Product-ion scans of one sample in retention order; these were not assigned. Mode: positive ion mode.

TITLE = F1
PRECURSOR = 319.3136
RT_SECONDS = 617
peak_mz & INTENSITY \\
123.092 & 1829 \\
136.100 & 453 \\
149.107 & 551 \\
184.888 & 890 \\
319.314 & 10000 \\

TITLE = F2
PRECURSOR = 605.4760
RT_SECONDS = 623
peak_mz & INTENSITY \\
200.951 & 793 \\
349.239 & 417 \\
603.463 & 9780 \\
605.477 & 10000 \\

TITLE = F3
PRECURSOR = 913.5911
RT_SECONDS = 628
peak_mz & INTENSITY \\
200.957 & 522 \\
631.313 & 575 \\
706.440 & 588 \\
913.588 & 10000 \\

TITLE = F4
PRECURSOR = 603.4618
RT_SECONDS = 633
peak_mz & INTENSITY \\
184.887 & 428 \\
293.205 & 374 \\
319.227 & 424 \\
352.809 & 370 \\
600.508 & 320 \\
601.459 & 544 \\
601.528 & 2272 \\
603.461 & 10000 \\

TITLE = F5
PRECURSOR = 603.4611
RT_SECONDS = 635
peak_mz & INTENSITY \\
293.211 & 829 \\
352.809 & 327 \\
601.455 & 441 \\
601.534 & 1422 \\
603.461 & 10000 \\

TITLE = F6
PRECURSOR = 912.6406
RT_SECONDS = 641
peak_mz & INTENSITY \\
184.077 & 274 \\
912.644 & 10000 \\

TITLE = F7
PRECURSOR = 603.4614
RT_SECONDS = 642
peak_mz & INTENSITY \\
265.177 & 2047 \\
284.818 & 551 \\
339.288 & 580 \\
601.448 & 5391 \\
601.526 & 3120 \\
603.462 & 10000 \\

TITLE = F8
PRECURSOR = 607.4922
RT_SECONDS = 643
peak_mz & INTENSITY \\
184.893 & 523 \\
200.953 & 1459 \\
339.289 & 808 \\
575.498 & 680 \\
604.462 & 1901 \\
605.474 & 8081 \\
607.493 & 10000 \\

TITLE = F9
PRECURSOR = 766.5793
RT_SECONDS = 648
peak_mz & INTENSITY \\
146.985 & 345 \\
158.967 & 175 \\
184.073 & 669 \\
226.951 & 399 \\
533.415 & 351 \\
534.424 & 200 \\
561.520 & 175 \\
631.500 & 342 \\
632.503 & 197 \\
633.516 & 676 \\
634.512 & 294 \\
707.509 & 654 \\
708.502 & 358 \\
766.583 & 10000 \\

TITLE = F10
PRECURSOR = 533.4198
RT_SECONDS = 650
peak_mz & INTENSITY \\
90.978 & 430 \\
158.964 & 374 \\
226.955 & 435 \\
262.254 & 2275 \\
263.256 & 397 \\
280.265 & 444 \\
533.419 & 10000 \\

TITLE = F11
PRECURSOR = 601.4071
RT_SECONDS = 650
peak_mz & INTENSITY \\
90.979 & 461 \\
533.420 & 10000 \\
534.425 & 3599 \\
535.428 & 838 \\

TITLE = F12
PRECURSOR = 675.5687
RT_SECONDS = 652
peak_mz & INTENSITY \\
167.154 & 628 \\
184.072 & 359 \\
209.203 & 492 \\
313.278 & 265 \\
507.402 & 337 \\
559.446 & 304 \\
560.439 & 311 \\
605.480 & 741 \\
606.482 & 388 \\
607.492 & 1162 \\
608.492 & 446 \\
673.503 & 1350 \\
675.571 & 10000 \\

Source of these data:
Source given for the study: food metagenome
Mass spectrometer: maXis
Study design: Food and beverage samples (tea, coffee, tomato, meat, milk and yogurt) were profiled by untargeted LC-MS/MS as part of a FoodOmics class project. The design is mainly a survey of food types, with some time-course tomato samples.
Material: beef
Method: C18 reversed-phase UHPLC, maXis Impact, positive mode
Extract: ethanol
Study: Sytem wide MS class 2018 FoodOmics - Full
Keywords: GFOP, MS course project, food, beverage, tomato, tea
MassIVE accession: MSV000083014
